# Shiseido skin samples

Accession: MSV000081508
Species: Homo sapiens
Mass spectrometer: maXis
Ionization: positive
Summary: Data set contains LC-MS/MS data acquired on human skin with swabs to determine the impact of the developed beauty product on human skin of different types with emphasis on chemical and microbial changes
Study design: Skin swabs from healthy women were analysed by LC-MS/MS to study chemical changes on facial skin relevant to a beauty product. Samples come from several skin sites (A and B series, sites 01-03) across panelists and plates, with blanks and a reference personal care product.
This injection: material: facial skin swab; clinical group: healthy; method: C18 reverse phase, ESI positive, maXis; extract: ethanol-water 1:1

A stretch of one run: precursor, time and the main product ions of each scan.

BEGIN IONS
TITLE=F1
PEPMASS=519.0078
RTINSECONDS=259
103.077 14
113.069 22
131.068 14
134.092 14
206.138 17
221.146 14
283.173 17
360.032 14
371.225 15
412.862 14
470.518 16
498.502 39
507.497 100
516.502 19
END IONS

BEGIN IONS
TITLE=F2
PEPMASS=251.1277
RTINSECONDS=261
95.084 9
189.109 8
194.948 3
202.955 2
212.919 2
227.958 10
231.984 9
232.942 6
233.197 5
234.952 37
248.171 12
249.113 5
249.201 9
251.125 100
END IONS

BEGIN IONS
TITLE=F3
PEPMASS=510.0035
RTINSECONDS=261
147.104 20
205.124 20
240.118 34
261.136 17
270.845 19
313.841 23
329.796 17
361.441 19
395.484 27
404.481 17
498.497 20
503.884 18
507.496 100
507.989 34
END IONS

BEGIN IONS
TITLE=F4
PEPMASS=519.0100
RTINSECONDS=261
103.081 58
147.112 35
208.143 33
221.136 44
291.084 35
368.994 34
498.489 72
499.008 41
507.494 100
507.993 39
511.021 37
512.281 49
516.188 42
517.293 49
END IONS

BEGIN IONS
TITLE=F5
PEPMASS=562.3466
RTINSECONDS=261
87.046 20
89.061 22
103.075 100
117.089 20
134.087 21
178.120 31
253.163 20
255.097 20
458.012 20
458.099 20
549.944 27
552.677 27
553.292 26
559.526 25
END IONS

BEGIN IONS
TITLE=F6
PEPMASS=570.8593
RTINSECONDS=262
89.060 72
103.073 37
117.091 93
118.096 31
127.078 33
151.086 40
161.116 100
188.116 39
349.330 30
389.347 36
419.225 44
445.366 32
566.339 46
570.866 59
END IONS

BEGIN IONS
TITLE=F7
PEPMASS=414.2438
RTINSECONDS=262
120.066 9
136.127 10
161.119 14
172.091 16
248.041 13
263.874 14
273.157 11
309.192 11
355.253 10
356.850 11
399.285 11
412.230 14
412.358 10
414.241 100
END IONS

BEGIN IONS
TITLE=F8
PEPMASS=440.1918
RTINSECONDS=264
86.099 7
214.987 7
232.997 11
251.008 10
306.997 9
311.029 16
317.154 7
349.010 10
407.329 8
431.180 9
431.690 10
431.828 7
432.190 9
440.191 100
END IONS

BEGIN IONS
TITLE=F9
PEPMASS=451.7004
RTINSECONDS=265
186.992 14
214.986 6
232.999 11
311.029 8
361.174 6
367.019 8
391.020 7
409.021 6
427.044 9
431.182 11
431.680 7
440.189 100
440.690 41
441.196 29
END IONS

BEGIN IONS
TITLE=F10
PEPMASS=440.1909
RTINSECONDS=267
153.007 37
186.993 74
224.891 32
242.082 33
300.219 33
308.908 36
333.033 42
334.864 36
357.241 36
413.858 39
422.178 37
423.229 36
431.180 79
440.184 100
END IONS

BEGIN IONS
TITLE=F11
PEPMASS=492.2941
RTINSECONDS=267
102.069 10
103.076 18
147.101 12
162.123 12
187.120 10
233.071 10
249.173 10
259.073 8
391.202 18
392.268 9
398.849 8
489.282 12
490.313 8
492.289 100
END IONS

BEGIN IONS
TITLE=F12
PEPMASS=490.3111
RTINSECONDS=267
87.085 41
89.062 52
95.052 31
103.077 100
103.121 35
133.083 45
146.096 40
147.100 88
177.113 40
191.131 47
205.146 33
253.164 34
359.212 32
391.194 38
END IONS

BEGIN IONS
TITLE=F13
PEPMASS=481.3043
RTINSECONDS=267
89.058 62
103.076 30
104.080 31
117.094 80
124.085 27
133.087 52
147.101 100
161.125 31
191.138 24
227.888 23
275.163 27
395.768 24
403.225 33
430.717 32
END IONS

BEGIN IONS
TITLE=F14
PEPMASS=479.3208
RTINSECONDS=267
89.062 32
103.075 100
117.091 70
133.085 46
147.098 27
177.112 34
191.131 41
231.137 25
253.168 28
321.793 21
407.324 21
427.857 26
427.981 21
439.982 22
END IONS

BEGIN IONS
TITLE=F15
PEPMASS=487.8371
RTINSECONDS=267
103.074 100
133.085 29
144.076 24
145.107 33
165.104 25
177.110 37
195.115 22
196.084 28
220.919 28
247.083 24
252.111 24
312.388 25
365.228 22
467.942 23
END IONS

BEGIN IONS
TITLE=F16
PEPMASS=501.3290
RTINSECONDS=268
103.076 75
117.092 52
133.096 71
162.113 54
177.112 100
191.125 56
223.154 39
239.138 55
247.138 38
256.109 38
256.202 39
297.198 55
413.160 40
481.257 39
END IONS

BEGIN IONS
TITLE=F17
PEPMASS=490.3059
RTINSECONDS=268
89.060 62
103.075 58
107.070 58
117.092 69
133.086 100
147.099 67
162.150 40
195.110 56
231.117 44
236.162 41
265.146 44
283.152 45
390.352 41
398.202 41
END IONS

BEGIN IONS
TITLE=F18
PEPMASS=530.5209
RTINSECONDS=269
89.059 100
103.075 69
147.100 36
168.120 32
177.110 45
217.121 36
246.137 31
336.193 31
367.155 32
395.484 73
498.988 34
507.498 30
519.511 52
520.037 38
END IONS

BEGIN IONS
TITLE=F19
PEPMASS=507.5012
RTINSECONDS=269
103.076 32
133.082 21
134.090 18
147.102 28
212.131 16
321.155 19
360.137 17
368.964 17
450.233 17
465.501 17
498.490 68
505.319 17
505.955 17
507.502 100
END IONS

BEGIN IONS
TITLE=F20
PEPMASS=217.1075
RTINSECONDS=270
159.025 74
190.971 100
195.042 83
197.086 67
208.111 86
212.209 62
215.018 25
END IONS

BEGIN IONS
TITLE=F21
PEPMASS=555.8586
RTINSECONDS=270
103.077 100
117.091 81
133.086 52
147.105 60
161.116 79
177.114 88
191.128 68
221.141 73
279.090 37
333.814 31
350.891 38
403.791 39
453.197 32
553.875 33
END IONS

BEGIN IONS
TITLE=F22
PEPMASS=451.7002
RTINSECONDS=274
117.091 94
133.086 100
144.078 52
161.115 56
165.959 67
177.112 42
189.165 53
190.127 50
201.109 45
279.233 41
281.191 43
288.128 44
321.126 42
440.705 44
END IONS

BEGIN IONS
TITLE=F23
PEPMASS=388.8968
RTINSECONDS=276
113.058 30
213.074 36
276.881 28
282.909 30
292.905 35
298.870 31
300.009 31
312.857 28
316.855 66
317.836 28
358.373 28
363.110 31
368.873 34
388.895 100
END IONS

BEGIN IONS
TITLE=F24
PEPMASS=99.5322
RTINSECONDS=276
88.025 86
90.946 66
97.032 100
END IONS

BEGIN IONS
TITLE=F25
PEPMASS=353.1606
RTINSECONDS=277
101.022 25
180.102 28
215.176 14
224.103 32
227.045 18
268.122 19
277.096 12
288.069 17
301.114 12
316.850 30
334.147 19
337.353 18
345.905 24
353.160 100
END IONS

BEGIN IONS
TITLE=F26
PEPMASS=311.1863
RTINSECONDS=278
108.095 22
229.009 25
232.190 16
245.078 26
272.884 32
273.069 24
275.082 17
283.166 25
291.177 34
292.907 25
292.954 22
302.170 24
308.905 17
311.184 100
END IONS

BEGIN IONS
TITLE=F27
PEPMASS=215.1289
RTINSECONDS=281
104.045 34
105.056 100
123.065 29
177.026 15
196.943 28
202.936 34
END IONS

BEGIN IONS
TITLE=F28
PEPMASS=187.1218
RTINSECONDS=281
105.005 23
151.074 21
170.954 15
187.121 100
END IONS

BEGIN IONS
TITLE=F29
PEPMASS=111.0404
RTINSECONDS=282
79.018 27
87.004 21
88.024 100
90.880 4
97.029 36
99.010 3
99.949 12
END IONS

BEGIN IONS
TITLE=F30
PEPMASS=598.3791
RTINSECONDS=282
89.062 27
103.075 100
117.091 46
131.108 36
133.085 45
147.102 36
161.117 48
177.113 82
191.129 44
231.140 24
317.218 25
364.203 27
367.904 28
595.369 33
END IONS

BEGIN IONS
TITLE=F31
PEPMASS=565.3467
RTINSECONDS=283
161.135 16
177.111 28
233.138 13
348.858 15
390.348 13
443.299 14
466.848 13
481.903 13
499.289 18
506.537 16
562.332 19
562.857 31
563.355 31
565.342 100
END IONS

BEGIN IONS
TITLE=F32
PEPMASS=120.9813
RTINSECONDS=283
84.960 100
102.055 31
102.971 78
104.012 51
END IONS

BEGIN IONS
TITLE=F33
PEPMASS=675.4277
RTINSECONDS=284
89.061 76
103.075 73
133.085 44
147.103 66
161.120 41
177.110 63
191.124 66
283.176 47
537.506 52
582.270 43
588.275 41
672.394 43
672.919 100
673.422 57
END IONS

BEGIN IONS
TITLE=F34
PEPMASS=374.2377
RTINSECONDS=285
88.048 13
202.098 11
207.056 14
243.862 19
244.977 11
255.978 11
262.129 10
330.868 8
337.219 8
345.380 9
345.848 13
355.190 9
356.261 10
374.235 100
END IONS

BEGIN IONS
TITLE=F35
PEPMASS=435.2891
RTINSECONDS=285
89.072 15
120.085 14
123.083 12
129.089 13
207.057 12
274.217 12
276.845 16
315.828 15
327.207 18
351.250 13
376.033 14
394.860 12
423.428 22
435.285 100
END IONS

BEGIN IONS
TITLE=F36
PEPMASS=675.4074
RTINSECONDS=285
117.100 16
119.068 21
124.050 15
140.055 20
175.134 19
177.115 14
331.168 17
359.140 13
359.825 15
368.074 15
419.230 20
467.831 15
603.825 15
675.404 100
END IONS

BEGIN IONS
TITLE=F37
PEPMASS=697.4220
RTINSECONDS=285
87.044 62
131.109 68
261.112 64
363.763 73
383.173 68
383.459 62
403.218 78
403.788 86
428.835 77
506.818 83
507.817 66
575.793 64
694.937 100
695.419 80
END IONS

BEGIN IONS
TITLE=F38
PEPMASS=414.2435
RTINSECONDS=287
117.056 11
202.004 10
233.070 12
276.199 12
315.959 15
332.827 12
369.942 12
375.874 11
383.168 11
387.886 16
396.229 58
397.236 17
411.901 11
414.238 100
END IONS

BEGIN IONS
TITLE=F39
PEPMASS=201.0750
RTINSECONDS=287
131.972 28
159.965 6
178.950 10
183.987 9
201.074 100
END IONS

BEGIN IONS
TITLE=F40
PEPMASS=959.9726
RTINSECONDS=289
93.069 11
158.161 10
243.126 8
265.082 10
265.148 10
542.084 9
623.330 10
642.113 10
706.363 9
755.829 9
826.839 9
940.971 9
957.480 14
959.971 100
END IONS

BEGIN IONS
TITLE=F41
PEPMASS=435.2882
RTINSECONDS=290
107.072 6
117.092 6
123.116 13
131.106 8
183.111 6
191.128 6
297.201 6
319.233 6
326.806 7
332.852 6
410.828 8
433.214 7
433.265 8
435.287 100
END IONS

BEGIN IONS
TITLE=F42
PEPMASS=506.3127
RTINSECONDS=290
103.077 19
133.087 8
147.103 14
161.114 5
177.120 5
209.133 6
263.190 8
282.173 6
323.858 5
421.263 5
430.230 6
503.800 5
504.331 8
506.307 100
END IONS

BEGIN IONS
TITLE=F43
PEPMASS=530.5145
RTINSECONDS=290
117.090 10
131.101 6
161.114 13
216.946 6
221.134 6
223.155 6
380.254 8
422.921 6
426.831 6
435.806 6
493.368 10
507.993 8
528.323 100
528.821 69
END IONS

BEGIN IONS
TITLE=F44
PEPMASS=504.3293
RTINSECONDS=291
89.059 27
103.076 100
117.092 18
133.090 32
147.101 37
158.092 16
161.119 21
177.112 48
221.144 13
253.164 13
281.196 16
297.198 13
359.202 13
403.235 17
END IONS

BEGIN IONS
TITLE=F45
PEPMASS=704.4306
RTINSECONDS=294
101.061 5
131.132 5
133.091 7
147.101 7
171.143 5
284.181 5
390.270 6
509.277 5
597.101 5
644.882 5
682.052 5
701.949 17
702.440 7
704.430 100
END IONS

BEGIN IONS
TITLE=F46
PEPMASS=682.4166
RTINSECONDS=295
131.106 10
151.088 7
161.123 9
177.115 8
187.114 6
213.108 6
360.149 7
385.835 9
408.891 7
539.042 7
638.436 7
655.915 7
679.918 9
682.408 100
END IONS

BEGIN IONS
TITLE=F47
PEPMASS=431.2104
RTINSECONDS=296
87.047 9
111.042 10
133.064 100
133.090 11
217.087 10
247.116 12
271.882 10
291.118 10
291.214 9
297.131 84
298.141 15
350.868 10
396.167 15
421.194 10
END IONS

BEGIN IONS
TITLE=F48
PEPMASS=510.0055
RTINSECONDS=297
99.041 37
103.073 55
137.006 36
164.029 38
272.885 38
304.214 45
349.130 42
401.439 41
404.463 36
451.492 39
498.496 88
499.005 53
507.499 100
508.349 40
END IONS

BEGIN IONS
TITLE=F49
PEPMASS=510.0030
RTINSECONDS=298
137.102 51
171.135 33
205.151 41
369.243 37
380.963 44
385.468 33
410.849 41
480.487 38
490.285 33
498.513 67
498.993 62
499.017 42
507.500 100
507.578 40
END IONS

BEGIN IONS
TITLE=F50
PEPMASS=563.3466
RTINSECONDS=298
147.118 2
223.136 2
325.196 2
347.203 2
351.862 3
352.909 2
381.266 2
425.266 2
484.793 2
517.314 2
542.635 2
555.040 2
561.338 6
563.343 100
END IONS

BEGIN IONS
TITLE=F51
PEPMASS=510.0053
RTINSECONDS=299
87.045 24
231.021 21
266.109 19
286.826 24
321.935 26
377.023 30
408.778 19
492.351 16
498.492 100
498.988 25
506.828 23
507.498 72
508.010 28
508.486 33
END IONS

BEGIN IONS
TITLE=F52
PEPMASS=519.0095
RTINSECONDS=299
221.171 27
270.886 17
277.023 20
283.280 18
340.921 18
377.199 20
423.777 17
498.491 42
503.609 18
507.503 100
508.015 26
510.823 24
511.381 18
519.010 33
END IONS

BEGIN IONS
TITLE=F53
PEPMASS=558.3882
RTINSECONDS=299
133.085 22
171.138 75
197.080 24
226.152 23
243.088 34
335.183 22
373.376 28
415.818 29
442.826 22
506.450 32
540.655 33
541.358 32
556.279 31
558.393 100
END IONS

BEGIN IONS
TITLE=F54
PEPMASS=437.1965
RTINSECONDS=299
166.100 20
205.880 29
225.932 20
235.834 18
270.878 22
272.885 17
299.943 22
311.826 25
322.876 16
401.191 16
412.181 27
418.295 17
426.504 28
437.190 100
END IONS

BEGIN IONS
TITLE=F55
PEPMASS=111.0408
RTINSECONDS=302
79.020 63
88.020 100
96.009 43
97.027 51
99.010 43
END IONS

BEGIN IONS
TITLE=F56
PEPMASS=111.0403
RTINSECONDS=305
79.020 61
88.023 100
97.029 96
99.009 46
101.010 13
END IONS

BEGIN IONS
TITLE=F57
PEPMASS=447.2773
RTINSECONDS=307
103.076 19
117.091 30
145.008 14
175.093 15
177.113 24
216.137 21
218.150 16
285.229 13
357.892 17
367.866 14
428.851 13
444.370 19
445.313 17
447.276 100
END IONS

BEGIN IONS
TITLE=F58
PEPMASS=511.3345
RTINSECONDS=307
103.076 82
117.092 100
131.110 64
147.107 48
171.138 52
386.650 32
407.348 33
451.491 39
494.838 43
498.503 52
500.497 32
507.496 100
507.997 57
509.297 54
END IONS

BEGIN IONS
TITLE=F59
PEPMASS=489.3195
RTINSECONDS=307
101.058 57
117.077 57
117.095 100
131.108 100
147.099 60
257.007 60
270.078 64
293.902 84
336.209 72
355.832 65
379.935 58
403.734 96
449.834 66
487.315 81
END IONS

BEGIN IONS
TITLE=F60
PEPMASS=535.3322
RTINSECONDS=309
118.078 38
151.118 36
161.115 35
171.135 32
177.117 45
257.133 28
297.179 32
353.785 36
426.493 30
498.269 35
501.307 34
526.985 47
528.718 42
535.328 100
END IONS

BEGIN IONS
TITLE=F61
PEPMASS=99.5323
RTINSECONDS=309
79.019 8
80.994 9
88.023 100
97.028 71
END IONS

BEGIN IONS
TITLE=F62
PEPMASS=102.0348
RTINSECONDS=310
84.954 21
88.022 100
91.029 14
97.028 22
100.034 23
END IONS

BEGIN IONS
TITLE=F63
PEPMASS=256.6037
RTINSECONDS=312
135.081 43
142.044 14
152.060 16
160.046 33
161.069 18
169.054 21
173.836 13
178.058 15
203.029 12
227.081 23
236.082 27
240.161 13
245.095 100
254.098 82
END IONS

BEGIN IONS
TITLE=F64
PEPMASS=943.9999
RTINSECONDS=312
177.110 8
392.859 8
403.133 6
508.161 6
512.786 10
581.567 9
610.242 7
654.422 9
774.214 7
832.487 6
854.362 8
920.982 7
940.042 8
943.994 100
END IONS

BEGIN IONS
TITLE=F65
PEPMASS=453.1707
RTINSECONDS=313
103.074 100
131.073 50
147.103 57
151.091 50
161.123 45
235.163 43
253.170 45
263.119 63
306.345 51
310.263 42
357.188 48
394.720 48
409.276 84
417.274 50
END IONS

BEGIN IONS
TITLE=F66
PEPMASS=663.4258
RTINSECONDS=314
103.077 100
104.077 13
117.091 39
131.107 16
133.087 20
147.104 21
161.118 13
171.141 10
175.093 12
177.109 10
205.136 10
519.312 11
522.823 9
661.885 14
END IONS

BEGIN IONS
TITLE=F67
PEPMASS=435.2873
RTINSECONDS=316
99.080 8
117.090 8
121.038 19
162.072 8
279.223 9
283.891 12
297.165 8
353.284 9
390.818 9
410.481 9
417.273 31
418.279 11
423.250 9
435.286 100
END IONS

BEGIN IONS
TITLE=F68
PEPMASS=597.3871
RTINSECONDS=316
103.075 75
117.091 100
131.107 22
133.086 35
147.100 34
158.094 11
161.116 50
175.132 11
177.115 20
191.128 17
209.132 13
231.130 10
249.171 12
595.338 17
END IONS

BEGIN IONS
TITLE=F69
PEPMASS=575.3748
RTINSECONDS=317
89.057 26
101.061 23
103.077 60
104.078 21
117.091 100
129.094 29
133.086 38
134.089 18
147.101 66
177.115 34
210.139 20
296.194 19
300.898 21
399.173 20
END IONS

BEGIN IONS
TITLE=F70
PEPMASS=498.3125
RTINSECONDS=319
89.060 11
103.076 13
117.092 14
133.088 10
147.101 10
158.088 6
161.121 7
191.129 9
205.142 15
391.234 6
488.845 6
495.798 6
496.333 11
498.306 100
END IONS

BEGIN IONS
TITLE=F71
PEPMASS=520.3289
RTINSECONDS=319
103.077 8
117.090 13
131.107 7
133.088 7
187.121 7
191.133 7
269.161 8
395.487 9
498.514 10
507.495 20
508.006 11
517.320 9
517.823 10
520.322 100
END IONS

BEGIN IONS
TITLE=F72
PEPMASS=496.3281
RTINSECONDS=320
103.075 79
117.091 100
131.108 28
147.101 33
161.115 54
206.135 21
267.164 18
335.192 20
373.271 19
378.841 20
379.001 18
425.280 20
442.147 20
454.527 22
END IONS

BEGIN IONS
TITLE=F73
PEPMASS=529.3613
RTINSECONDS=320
103.079 100
117.090 59
127.074 73
131.115 46
133.086 48
147.102 52
177.116 97
223.162 50
242.157 46
329.214 54
440.767 50
507.503 53
508.014 45
510.504 48
END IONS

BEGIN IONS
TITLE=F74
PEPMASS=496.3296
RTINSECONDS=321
103.075 95
105.079 29
117.089 100
147.101 30
177.110 36
191.133 52
231.141 30
258.039 30
330.909 39
377.212 54
426.822 41
442.828 32
494.392 30
494.563 35
END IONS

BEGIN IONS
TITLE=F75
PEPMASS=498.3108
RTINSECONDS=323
89.058 42
103.076 96
117.089 63
133.088 62
147.101 55
161.118 42
177.113 56
180.105 34
191.130 43
223.157 40
287.910 31
395.982 32
417.246 40
498.304 100
END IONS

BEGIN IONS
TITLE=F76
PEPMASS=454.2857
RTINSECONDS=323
133.084 21
220.160 19
223.140 26
245.180 24
281.889 25
290.896 18
299.902 26
327.213 22
336.807 22
350.863 17
420.248 28
423.835 34
451.801 37
454.279 100
END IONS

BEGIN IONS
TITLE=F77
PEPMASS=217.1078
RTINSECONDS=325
154.933 2
161.991 9
193.040 8
197.011 24
202.017 13
215.025 26
217.105 100
END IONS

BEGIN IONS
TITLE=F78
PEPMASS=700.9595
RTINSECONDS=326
101.064 43
103.077 100
107.071 43
117.094 43
118.976 41
147.100 67
175.133 65
249.177 42
293.131 49
531.167 44
557.638 43
579.796 61
669.855 42
698.483 44
END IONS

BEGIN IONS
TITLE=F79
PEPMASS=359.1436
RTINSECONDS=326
136.927 9
181.095 11
190.953 18
237.012 7
272.835 8
279.193 11
298.151 11
299.036 7
302.362 7
305.107 8
341.131 73
342.135 25
343.124 7
359.141 100
END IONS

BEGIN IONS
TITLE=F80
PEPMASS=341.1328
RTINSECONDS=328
172.943 6
174.951 8
189.162 7
190.955 39
208.962 10
279.185 8
305.121 8
306.889 7
310.167 8
323.113 17
323.153 6
324.877 9
339.253 19
341.129 100
END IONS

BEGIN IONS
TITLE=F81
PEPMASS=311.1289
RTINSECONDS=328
142.941 33
198.133 9
230.928 6
232.957 11
254.899 10
263.093 8
263.887 8
268.259 5
271.164 8
290.895 4
291.190 6
295.941 7
309.135 5
311.126 100
END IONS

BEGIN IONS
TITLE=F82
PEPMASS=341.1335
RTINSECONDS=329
136.919 9
183.132 7
205.074 8
221.121 16
261.921 11
282.158 10
282.908 8
295.227 14
312.196 9
331.883 8
339.075 12
339.216 13
339.253 28
341.130 100
END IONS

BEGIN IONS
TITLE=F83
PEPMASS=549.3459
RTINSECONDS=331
89.060 11
103.075 33
117.090 37
133.085 13
134.093 8
175.133 7
235.154 12
236.158 7
477.264 7
546.353 9
546.864 20
547.331 7
547.369 13
549.346 100
END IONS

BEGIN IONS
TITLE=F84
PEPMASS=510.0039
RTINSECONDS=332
89.062 33
103.075 30
135.090 26
143.111 27
158.091 45
177.112 61
209.127 28
247.107 26
301.178 33
480.479 34
480.893 29
499.492 30
507.500 100
508.001 56
END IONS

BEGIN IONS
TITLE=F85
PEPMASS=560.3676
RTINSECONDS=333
103.075 100
117.091 45
133.086 48
161.119 51
177.111 40
191.129 78
216.136 31
252.165 31
275.207 27
349.901 30
423.736 27
490.800 33
558.328 28
558.821 30
END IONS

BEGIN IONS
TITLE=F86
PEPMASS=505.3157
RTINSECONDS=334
87.080 82
117.098 60
134.090 43
161.115 97
187.114 67
235.156 42
257.102 42
403.232 50
462.385 42
481.300 46
500.610 42
502.809 58
503.329 87
505.317 100
END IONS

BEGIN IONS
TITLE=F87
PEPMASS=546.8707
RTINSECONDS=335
103.079 52
117.091 57
131.107 100
133.087 92
134.094 46
209.133 54
234.864 41
246.144 41
289.181 42
369.384 48
413.433 43
475.284 67
525.658 48
544.664 51
END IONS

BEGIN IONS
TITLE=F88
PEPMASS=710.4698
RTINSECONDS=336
103.075 100
117.092 41
133.089 23
205.143 28
231.135 34
239.039 26
470.108 28
515.827 28
585.450 25
645.005 28
662.715 32
707.980 51
708.457 67
708.520 35
END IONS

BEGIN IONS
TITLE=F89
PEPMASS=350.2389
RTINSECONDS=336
95.086 4
140.038 100
141.039 6
142.032 4
204.057 4
225.166 3
236.872 3
252.866 4
271.921 5
301.877 3
317.864 5
341.955 4
345.894 4
350.239 31
END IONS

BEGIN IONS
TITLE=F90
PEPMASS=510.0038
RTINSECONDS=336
121.103 35
133.086 100
219.107 38
246.140 35
267.165 43
313.946 35
405.121 51
490.486 38
495.352 34
498.484 57
498.996 42
507.494 76
508.002 52
508.270 39
END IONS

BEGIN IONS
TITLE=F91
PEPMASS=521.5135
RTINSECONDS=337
89.061 37
103.076 69
117.091 44
205.145 40
216.063 43
283.177 46
337.277 39
391.313 41
491.531 48
498.491 100
502.859 36
507.503 91
517.501 47
519.335 42
END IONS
